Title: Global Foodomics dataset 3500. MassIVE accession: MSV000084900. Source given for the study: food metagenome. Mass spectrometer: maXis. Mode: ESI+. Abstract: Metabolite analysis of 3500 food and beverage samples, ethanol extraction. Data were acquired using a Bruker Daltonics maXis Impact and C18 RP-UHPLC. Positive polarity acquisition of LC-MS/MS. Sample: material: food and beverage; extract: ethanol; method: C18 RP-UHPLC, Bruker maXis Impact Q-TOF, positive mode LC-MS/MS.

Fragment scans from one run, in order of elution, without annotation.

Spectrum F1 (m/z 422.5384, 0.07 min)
289.9419[25]
167.0167[48]
162.9802[20]
149.0119[98]
130.9992[100]
98.9753[27]

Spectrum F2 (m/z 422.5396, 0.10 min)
373.9626[14]
223.0417[14]
167.0225[20]
152.9975[22]
149.0141[81]
131.0006[100]

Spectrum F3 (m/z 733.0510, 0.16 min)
644.0112[53]
623.0256[13]
622.0309[100]
602.0256[23]
377.0158[56]
167.0234[10]
149.0143[34]
131.0022[38]
115.0378[8]

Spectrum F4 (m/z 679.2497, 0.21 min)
622.0324[17]
367.1471[4]
366.1397[25]
365.1371[100]
338.1046[6]
337.1049[67]

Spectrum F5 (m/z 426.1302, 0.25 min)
410.1623[23]
248.1133[100]
245.0500[11]
230.1036[31]
182.0830[16]
164.0697[9]
118.0866[14]
116.0693[19]
112.0508[9]
110.0704[8]

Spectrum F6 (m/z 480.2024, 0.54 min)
167.0894[11]
166.0865[91]
149.0602[8]
121.0834[11]
120.0812[100]
116.0710[5]

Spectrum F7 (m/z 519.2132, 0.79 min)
205.0971[23]
189.0736[12]
188.0706[100]
146.0606[13]

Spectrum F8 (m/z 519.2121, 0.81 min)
205.0977[20]
189.0742[15]
188.0704[100]
146.0593[11]

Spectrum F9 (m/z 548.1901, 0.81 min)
337.1026[8]
301.1157[6]
206.1004[5]
205.0974[23]
189.0742[13]
188.0704[100]
146.0601[11]

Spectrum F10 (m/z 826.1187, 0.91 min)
623.0311[15]
622.0284[100]
205.0966[16]
188.0701[26]

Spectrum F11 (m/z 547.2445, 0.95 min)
337.1062[13]
301.1177[7]
205.0964[25]
189.0732[15]
188.0707[100]
146.0596[13]

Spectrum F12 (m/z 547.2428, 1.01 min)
337.1057[27]
205.0969[24]
189.0764[9]
188.0716[100]
159.0948[7]
146.0617[12]

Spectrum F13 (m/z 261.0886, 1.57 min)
188.0721[44]
171.0629[11]
170.0597[100]
154.0764[9]
149.0122[13]
142.0656[18]
136.0769[15]
131.0011[18]
115.0531[7]
107.0482[9]

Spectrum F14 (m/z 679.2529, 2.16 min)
622.0321[14]
366.1407[23]
366.0835[6]
365.1366[100]
365.0407[5]
338.1075[9]
337.1051[76]

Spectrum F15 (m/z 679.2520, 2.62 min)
622.0331[7]
366.1408[30]
366.1050[4]
365.1375[100]
338.1052[10]
337.1061[61]
178.0507[5]

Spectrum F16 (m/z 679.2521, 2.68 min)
622.0283[7]
366.1414[23]
365.1360[100]
338.1108[17]
337.1032[46]

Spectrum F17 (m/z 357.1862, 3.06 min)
291.0654[7]
265.0836[6]
196.0617[8]
179.0527[11]
178.0496[100]
150.0540[45]
105.0339[4]
86.0986[4]

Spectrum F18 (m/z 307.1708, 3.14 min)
307.1750[9]
295.0984[6]
293.0801[9]
278.0593[7]
178.0570[11]
177.0545[100]
149.0590[6]
147.1251[7]
145.0290[41]
117.0350[4]

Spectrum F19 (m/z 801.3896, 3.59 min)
801.3896[100]
598.2988[8]
597.2994[21]
470.2418[10]
469.2408[32]
441.2461[11]
371.1747[10]
370.1724[49]
342.1776[12]
333.1555[8]

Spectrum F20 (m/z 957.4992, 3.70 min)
835.9420[6]
812.3887[5]
763.4559[7]
762.4493[18]
569.2675[7]
372.1875[9]
354.1755[7]
245.1315[12]
244.1292[100]
147.0773[10]

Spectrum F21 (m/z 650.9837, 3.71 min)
467.2628[8]
340.1653[6]
339.2028[8]
338.1088[28]
337.1047[100]
283.0941[6]
226.1175[19]
203.1028[28]
197.1297[13]
169.1341[14]

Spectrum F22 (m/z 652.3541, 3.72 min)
467.2621[10]
340.1625[9]
339.2028[8]
338.1072[16]
337.1055[100]
283.0918[7]
226.1181[21]
203.1026[27]
197.1291[12]
169.1324[8]

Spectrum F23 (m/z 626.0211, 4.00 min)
624.0336[19]
623.0337[100]
622.0303[13]
541.0102[9]
540.0065[4]
317.0680[5]

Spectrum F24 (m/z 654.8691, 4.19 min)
399.2606[18]
363.1773[21]
338.1099[56]
337.1037[100]
335.1844[19]
300.1923[44]
187.1081[29]
185.1651[12]
159.1124[25]
86.0970[22]

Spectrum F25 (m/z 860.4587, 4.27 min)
763.4552[19]
762.4521[27]
582.2905[21]
483.2204[29]
355.1606[22]
329.2264[19]
328.2237[100]
226.1190[28]
211.1447[32]
183.1501[34]

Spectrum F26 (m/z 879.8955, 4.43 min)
879.8921[100]
865.8981[17]
831.8616[26]
831.3644[19]
830.8615[47]
830.3592[24]
354.1798[22]
229.0990[24]
201.1070[31]
136.0758[20]

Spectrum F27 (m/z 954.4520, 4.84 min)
954.4518[26]
638.2324[9]
637.2259[33]
343.1994[26]
337.1056[12]
273.1638[13]
272.1605[100]
197.1303[22]
169.1338[19]
169.0972[10]

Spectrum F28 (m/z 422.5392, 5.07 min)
180.9900[38]
167.0247[38]
162.9801[22]
149.0141[100]
131.0022[81]

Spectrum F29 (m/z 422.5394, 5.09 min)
413.9763[17]
180.9914[29]
167.0222[38]
152.9982[22]
149.0143[100]
134.9927[18]
131.0021[50]
112.9926[21]

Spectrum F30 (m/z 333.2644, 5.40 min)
150.0627[14]
149.0596[100]
105.0339[21]

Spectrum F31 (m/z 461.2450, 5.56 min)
389.2136[5]
388.2105[15]
387.2061[100]
370.2011[10]
369.1951[23]
351.1851[16]
247.0874[20]
229.0724[8]

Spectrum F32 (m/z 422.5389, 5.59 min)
180.9921[13]
167.0212[44]
149.0119[71]
131.0025[100]
112.9919[12]

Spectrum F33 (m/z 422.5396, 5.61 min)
351.9555[12]
167.0223[26]
149.0120[100]
131.0010[92]
119.0008[12]
98.9722[14]

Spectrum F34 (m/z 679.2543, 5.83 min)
366.1411[18]
365.1367[100]
338.1068[7]
337.1054[48]

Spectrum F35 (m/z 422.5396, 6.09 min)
373.9658[9]
180.9900[20]
167.0193[25]
149.0116[100]
131.0021[59]
112.9935[10]
98.9760[11]
58.9639[11]

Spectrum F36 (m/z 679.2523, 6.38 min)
366.1393[17]
365.1364[100]
338.1096[8]
337.1051[38]

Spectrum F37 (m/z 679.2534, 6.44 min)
366.1412[25]
365.1365[100]
338.1069[10]
337.1060[51]

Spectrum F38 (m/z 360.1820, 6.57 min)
164.0845[6]
163.0767[43]
151.0662[6]
150.0646[13]
149.0602[100]
106.0359[5]
105.0332[48]

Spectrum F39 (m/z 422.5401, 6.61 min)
180.9896[18]
167.0223[42]
149.0111[100]
131.0006[49]

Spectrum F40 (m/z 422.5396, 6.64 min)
393.9733[17]
167.0219[24]
150.0154[13]
149.0121[100]
131.0014[77]
112.9916[10]
105.0337[10]
98.9766[16]

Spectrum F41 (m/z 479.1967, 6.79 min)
441.1799[20]
424.1717[22]
423.1697[90]
406.1636[34]
405.1573[100]
387.1496[58]
369.1343[20]
343.1075[23]
327.1120[33]
309.1028[22]

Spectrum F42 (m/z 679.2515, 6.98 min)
367.1418[6]
366.1412[27]
365.1364[100]
338.1063[10]
337.1058[44]

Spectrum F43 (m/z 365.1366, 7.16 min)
365.1365[69]
261.1465[13]
240.0930[10]
239.0927[100]
227.0945[14]
223.0965[22]
221.0820[63]
201.1286[9]
167.0324[24]
155.0333[11]

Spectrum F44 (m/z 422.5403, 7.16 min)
373.9676[16]
363.2457[21]
223.1317[25]
180.9926[24]
167.0258[39]
149.0137[100]
131.0018[81]

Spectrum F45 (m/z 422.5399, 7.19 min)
167.0205[27]
149.0133[79]
131.0012[100]
112.9911[16]
98.9767[17]

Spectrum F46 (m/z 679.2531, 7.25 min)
366.1430[19]
365.1364[100]
363.2513[11]
338.1098[10]
337.1052[48]

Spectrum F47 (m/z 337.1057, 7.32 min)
337.1072[100]
169.0190[4]
151.0104[11]
149.0121[15]
131.0002[11]
105.0314[4]

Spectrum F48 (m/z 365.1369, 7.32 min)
365.1371[100]
277.1483[11]
271.1317[17]
259.1332[10]
239.0879[14]
223.0957[10]
221.0820[19]
205.0867[13]
163.0769[10]
155.0349[11]

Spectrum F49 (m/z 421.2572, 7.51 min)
421.2575[100]
393.9680[6]
361.2358[15]
302.2197[6]
301.2142[16]
279.2316[13]
167.0224[13]
149.0111[25]
137.1310[7]
131.0023[24]

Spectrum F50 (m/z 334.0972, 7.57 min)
169.0206[4]
151.0101[5]
150.0626[12]
149.0596[100]
149.0146[5]
106.0405[5]
105.0341[31]

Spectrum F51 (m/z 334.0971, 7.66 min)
241.2681[5]
151.0070[5]
150.0645[8]
149.0601[100]
149.0119[8]
105.0338[20]
91.0563[5]

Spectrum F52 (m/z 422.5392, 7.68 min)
420.2745[51]
419.2818[20]
180.9889[24]
167.0251[43]
149.0131[66]
131.0007[100]
112.9912[15]

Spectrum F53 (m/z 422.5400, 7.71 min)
420.2917[58]
167.0218[77]
149.0116[87]
131.0011[100]
112.9928[42]

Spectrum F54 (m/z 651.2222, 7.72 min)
649.4529[40]
338.1081[23]
337.1052[100]

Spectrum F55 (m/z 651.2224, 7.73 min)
649.4506[54]
338.1089[18]
337.1054[100]

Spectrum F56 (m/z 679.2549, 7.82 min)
366.1415[24]
365.1366[100]
338.1083[12]
337.1053[51]

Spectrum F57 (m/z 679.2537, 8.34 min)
366.1394[22]
365.1371[100]
338.1071[10]
337.1055[52]

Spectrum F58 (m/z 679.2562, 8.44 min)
677.4819[100]
366.1412[15]
365.1369[77]
338.1082[11]
337.1055[35]

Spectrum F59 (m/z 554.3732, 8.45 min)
554.3730[100]
389.2524[6]
340.3231[11]

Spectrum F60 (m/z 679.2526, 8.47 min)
677.4827[32]
366.1390[25]
365.1365[100]
338.1078[9]
337.1055[52]

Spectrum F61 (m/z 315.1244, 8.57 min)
150.0648[11]
149.0602[100]
105.0346[32]

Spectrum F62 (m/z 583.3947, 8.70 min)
583.3935[100]
558.0286[5]
527.1520[5]

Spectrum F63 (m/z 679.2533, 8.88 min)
366.1420[22]
365.1372[100]
338.1106[12]
337.1059[50]

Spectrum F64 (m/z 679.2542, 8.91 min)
366.1416[22]
365.1368[100]
338.1109[12]
337.1048[49]

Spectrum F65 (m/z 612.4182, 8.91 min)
612.4133[100]
337.1054[6]

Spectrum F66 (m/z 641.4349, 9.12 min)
641.4335[100]
505.3313[4]
390.2535[4]
337.1022[8]
149.0615[3]

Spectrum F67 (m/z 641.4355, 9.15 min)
641.4357[100]
337.1021[7]

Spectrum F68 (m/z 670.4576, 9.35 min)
670.4567[100]
563.3841[4]
337.1100[4]

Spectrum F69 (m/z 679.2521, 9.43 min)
367.1427[4]
366.1404[26]
365.1365[100]
338.1087[11]
337.1044[49]

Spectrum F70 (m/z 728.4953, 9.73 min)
728.4992[100]
365.1315[6]
338.1050[4]
337.0982[8]

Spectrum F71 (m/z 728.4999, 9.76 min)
728.4992[82]
413.2683[5]
338.1102[17]
337.1053[100]

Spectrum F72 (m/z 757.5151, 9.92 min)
757.5207[100]
755.4522[9]
337.1028[7]
184.0766[4]

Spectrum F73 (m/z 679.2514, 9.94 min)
366.1397[24]
365.1368[100]
338.1098[15]
337.1048[55]

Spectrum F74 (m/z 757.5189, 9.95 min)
757.5190[100]
755.4534[6]
527.1684[3]
389.2504[3]
365.1355[4]
337.1074[5]

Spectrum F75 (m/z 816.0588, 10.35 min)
816.0618[100]
814.5544[20]
389.2513[6]
338.1089[6]
337.1052[26]
186.1272[4]
184.0743[5]

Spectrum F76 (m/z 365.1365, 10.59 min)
365.1362[100]
243.0983[11]
163.0750[5]

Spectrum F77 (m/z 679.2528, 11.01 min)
366.1410[22]
365.1369[100]
338.1100[11]
337.1053[48]

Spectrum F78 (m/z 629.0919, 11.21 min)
629.0940[100]
467.8152[4]
447.2895[4]
389.2537[7]

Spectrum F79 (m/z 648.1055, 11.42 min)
648.1042[14]
338.1084[14]
337.1051[100]

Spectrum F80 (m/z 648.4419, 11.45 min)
648.4396[22]
338.1090[13]
337.1051[100]

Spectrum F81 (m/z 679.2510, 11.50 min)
366.1405[23]
365.1364[100]
338.1084[14]
337.1044[51]

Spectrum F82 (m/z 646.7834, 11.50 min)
338.1057[7]
337.1051[100]

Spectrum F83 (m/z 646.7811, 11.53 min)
338.1100[7]
337.1044[100]

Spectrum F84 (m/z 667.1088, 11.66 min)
667.1041[100]
652.0927[11]
510.8334[5]
337.1035[6]

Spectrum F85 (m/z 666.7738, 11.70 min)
666.7709[100]
652.1040[13]
651.7712[9]
651.4398[14]
481.8110[6]
447.3078[7]
438.2863[7]
423.2653[7]
356.2149[7]
337.0991[6]

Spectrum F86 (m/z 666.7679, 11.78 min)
666.7724[100]
651.7717[18]
551.3213[13]
495.2650[18]
438.2885[15]
365.1322[19]
337.1022[34]

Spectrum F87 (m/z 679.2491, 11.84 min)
663.4534[17]
607.3912[31]
552.3337[10]
551.3297[34]
496.2696[10]
495.2681[28]
366.1404[21]
365.1357[100]
338.1078[11]
337.1042[52]

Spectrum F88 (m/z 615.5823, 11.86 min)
615.5826[100]
337.1030[5]

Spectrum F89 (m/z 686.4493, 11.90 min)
686.4489[100]
655.4481[5]
649.4092[3]
591.3682[3]
481.3112[4]
452.2905[4]
338.1074[3]
337.1037[7]
99.0807[4]

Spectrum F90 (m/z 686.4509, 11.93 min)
686.4497[100]
671.4565[5]
671.1058[6]
670.7859[7]
533.3242[3]
475.2881[3]
453.2896[3]
452.2830[4]
423.7639[4]
417.2496[3]

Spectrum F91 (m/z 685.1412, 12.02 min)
683.4438[99]
671.4704[59]
671.1204[100]
452.2877[67]
367.1435[60]
338.1096[96]
337.1057[64]
247.8291[60]
117.0926[65]

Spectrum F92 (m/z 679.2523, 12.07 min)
366.1397[26]
365.1359[100]
338.1073[8]
337.1038[47]

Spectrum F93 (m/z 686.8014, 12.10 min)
686.8010[100]
337.1000[8]

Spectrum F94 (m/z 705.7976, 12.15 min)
705.7979[56]
690.1235[7]
366.1391[29]
365.1358[100]
337.1066[8]

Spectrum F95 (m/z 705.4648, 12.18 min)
705.4640[59]
690.4611[4]
690.1395[5]
475.2898[4]
366.1395[20]
365.1366[100]
337.1071[5]

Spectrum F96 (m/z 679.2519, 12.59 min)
366.1396[24]
365.1365[100]
338.1081[11]
337.1050[50]

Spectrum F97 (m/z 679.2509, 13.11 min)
367.1475[6]
366.1390[34]
365.1351[100]
338.1073[8]
337.1033[71]
216.9227[7]
200.9494[4]

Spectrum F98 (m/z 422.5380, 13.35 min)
413.9722[13]
393.9671[19]
351.9622[18]
180.9893[12]
167.0245[53]
149.0125[100]
131.0017[88]
116.9862[13]

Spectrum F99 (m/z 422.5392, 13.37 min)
393.9686[11]
331.9501[10]
180.9907[10]
167.0222[32]
149.0115[100]
131.0009[95]
118.9980[10]
116.9856[12]
112.9922[21]
98.9759[12]

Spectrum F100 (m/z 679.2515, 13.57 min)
622.0334[8]
367.1436[4]
366.1388[22]
365.1360[100]
338.1019[7]
337.1038[46]
